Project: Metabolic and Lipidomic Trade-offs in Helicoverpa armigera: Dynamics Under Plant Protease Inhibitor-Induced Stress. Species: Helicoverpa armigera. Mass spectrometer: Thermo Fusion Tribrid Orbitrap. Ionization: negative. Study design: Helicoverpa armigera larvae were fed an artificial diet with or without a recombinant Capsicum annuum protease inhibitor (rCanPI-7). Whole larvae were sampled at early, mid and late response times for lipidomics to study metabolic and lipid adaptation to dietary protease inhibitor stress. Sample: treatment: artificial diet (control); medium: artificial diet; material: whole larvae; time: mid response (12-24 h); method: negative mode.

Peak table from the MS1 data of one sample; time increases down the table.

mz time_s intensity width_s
793.8642 498 8.7e3 32
583.8844 498 8.7e3 71
668.8417 498 8.5e3 30
505.3748 498 8.3e3 14
727.4386 499 3.4e4 25
657.8891 499 2.3e4 105
1033.6262 499 2.3e4 11
619.4221 499 2.3e4 12
987.6204 499 1.8e4 11
774.7998 499 1.5e4 23
595.4347 499 1.2e4 37
813.4867 499 1.2e4 12
776.8153 499 1.1e4 32
715.8472 499 1.0e4 28
459.3270 499 1.0e4 16
713.5215 501 7.3e4 14
570.8372 501 2.1e4 37
660.4546 501 2.1e4 28
527.8716 501 1.5e4 25
781.5089 501 1.5e4 11
918.8067 501 1.4e4 27
653.3916 501 1.3e4 18
808.8346 501 1.3e4 37
634.8905 501 1.2e4 96
854.8309 501 1.2e4 36
796.4293 501 1.0e4 28
876.8214 501 9.8e3 27
663.8471 501 9.3e3 32
651.8717 501 8.9e3 36
607.4701 501 8.8e3 12
626.7992 501 8.7e3 23
792.8606 503 5.6e4 36
568.8405 503 3.4e4 37
636.8282 503 2.8e4 41
605.8882 503 2.3e4 37
638.8248 503 2.2e4 32
740.8470 503 1.9e4 43
662.8298 503 1.4e4 114
911.5684 503 1.3e4 11
564.9369 503 1.1e4 109
595.8590 503 1.0e4 34
999.3879 503 8.7e3 28
840.7907 503 8.6e3 36
726.8776 503 8.4e3 21
945.4883 505 4.6e4 80
432.8652 505 3.2e4 41
467.3491 505 9.0e3 21
327.2905 507 5.9e4 23
376.9037 507 4.2e4 105
364.8778 507 2.1e4 100
691.1896 507 1.2e4 20
759.1769 507 9.6e3 21
391.8968 507 8.7e3 95
238.9317 508 5.2e4 118
338.1974 508 4.8e4 18
428.1873 508 3.2e4 14
351.2517 508 1.2e4 18
505.3328 508 1.1e4 12
555.2143 508 1.0e4 20
487.2269 508 9.5e3 20
666.4539 510 5.0e4 9
627.4401 510 4.1e4 9
609.4742 510 3.3e4 30
361.1632 510 3.0e4 12
317.9513 510 3.0e4 104
807.5248 510 2.7e4 12
721.5267 510 2.5e4 27
240.9288 510 2.2e4 89
236.1055 510 2.1e4 30
470.1978 510 2.1e4 9
377.0858 510 2.0e4 25
381.1953 510 2.0e4 12
583.4586 510 1.8e4 16
455.1458 510 1.7e4 7
409.1929 510 1.5e4 9
459.1433 510 1.4e4 7
746.5002 510 1.3e4 21
603.4400 510 1.2e4 12
257.0520 510 1.1e4 30
310.1742 510 8.6e3 37
481.3329 510 8.5e3 12
1011.4869 510 8.4e3 7
399.1845 512 6.6e4 11
712.5014 512 4.8e4 16
265.1481 512 3.3e4 18
645.4854 512 2.7e4 14
747.5158 512 2.7e4 29
473.2828 512 2.4e4 32
815.5027 512 2.3e4 12
883.4904 512 2.0e4 12
329.2698 512 1.8e4 20
461.1444 512 1.7e4 11
458.1450 512 1.7e4 7
390.9014 512 1.6e4 48
526.8669 512 1.2e4 57
463.1465 512 1.2e4 9
875.5109 512 1.1e4 12
743.5112 512 1.1e4 9
318.9474 512 1.1e4 16
943.5000 512 9.7e3 14
460.1452 512 9.5e3 7
1082.4662 512 9.5e3 68
328.1687 512 9.4e3 34
827.1647 512 8.9e3 25
683.4665 512 8.5e3 28
421.3094 514 2.1e4 9
311.1688 514 2.0e4 23
564.4041 514 1.5e4 11
567.5361 514 1.0e4 11
297.1531 514 9.3e3 9
671.5012 514 8.9e3 14
447.3483 515 1.5e4 11
386.9397 515 1.4e4 93
1199.8713 515 1.3e4 9
566.4514 515 1.3e4 57
829.4886 515 1.2e4 25
409.2054 515 1.2e4 13
864.5978 515 8.7e3 18
1097.5804 517 5.0e4 13
1000.6160 517 4.6e4 11
879.5039 517 4.0e4 20
841.5183 517 3.3e4 30
774.5340 517 2.7e4 34
909.5061 517 2.6e4 29
977.4929 517 2.5e4 18
983.5875 517 2.4e4 13
1039.6292 517 2.1e4 13
309.2801 517 1.8e4 14
1019.5641 517 1.6e4 13
834.5511 517 1.3e4 20
1045.4806 517 1.3e4 13
947.4945 517 1.0e4 43
1113.4671 517 8.2e3 29
506.2435 519 2.0e4 16
905.4359 519 9.9e3 9
533.2799 519 9.6e3 9
443.2327 519 9.5e3 9
729.1792 519 8.4e3 11
701.4732 521 2.4e4 16
1055.6145 521 2.1e4 11
769.4605 521 1.8e4 11
427.2161 521 1.1e4 13
928.5544 521 1.0e4 14
359.1535 521 9.8e3 16
973.4219 521 9.6e3 9
776.5451 521 8.3e3 20
1075.5827 523 4.7e4 16
860.5670 523 3.8e4 18
565.4479 523 3.3e4 70
818.5568 523 2.4e4 21
816.5408 523 1.7e4 21
730.5042 523 1.7e4 18
1059.4659 523 1.5e4 18
763.5000 523 1.3e4 32
1043.5130 523 1.2e4 11
588.1708 523 1.2e4 18
978.5318 523 1.2e4 18
793.8643 523 1.0e4 63
609.4017 523 9.0e3 11
844.5724 524 6.5e4 21
607.4221 524 2.9e4 16
991.4778 524 1.8e4 13
837.4483 524 1.4e4 14
439.3222 524 1.2e4 13
597.3928 524 1.2e4 16
1127.4531 524 8.4e3 18
691.5038 526 2.4e4 14
809.4887 526 2.1e4 18
728.4891 526 1.8e4 21
727.4887 526 1.7e4 18
926.5249 526 1.2e4 46
863.4634 526 9.2e3 16
714.8444 528 6.9e4 68
756.5197 528 3.8e4 21
693.4953 528 1.9e4 18
555.3112 528 1.2e4 20
804.4828 528 1.2e4 18
431.3379 528 9.7e3 7
854.8309 528 9.2e3 50
713.2935 528 9.1e3 16
623.3242 530 3.3e4 18
910.5431 530 1.9e4 16
918.8068 530 1.3e4 59
691.3118 530 1.2e4 11
781.2813 530 9.9e3 7
846.5784 530 9.6e3 18
912.5585 530 9.1e3 16
798.8051 530 8.8e3 7
996.8235 530 8.4e3 14
666.8421 530 8.3e3 23
792.8607 532 5.9e4 68
613.3880 532 3.0e4 16
751.4886 532 2.0e4 13
786.8441 532 1.7e4 46
784.8286 532 1.6e4 61
819.4761 532 1.4e4 13
691.4048 532 1.3e4 14
795.4763 532 1.2e4 23
776.8150 532 1.1e4 39
774.7999 532 1.1e4 57
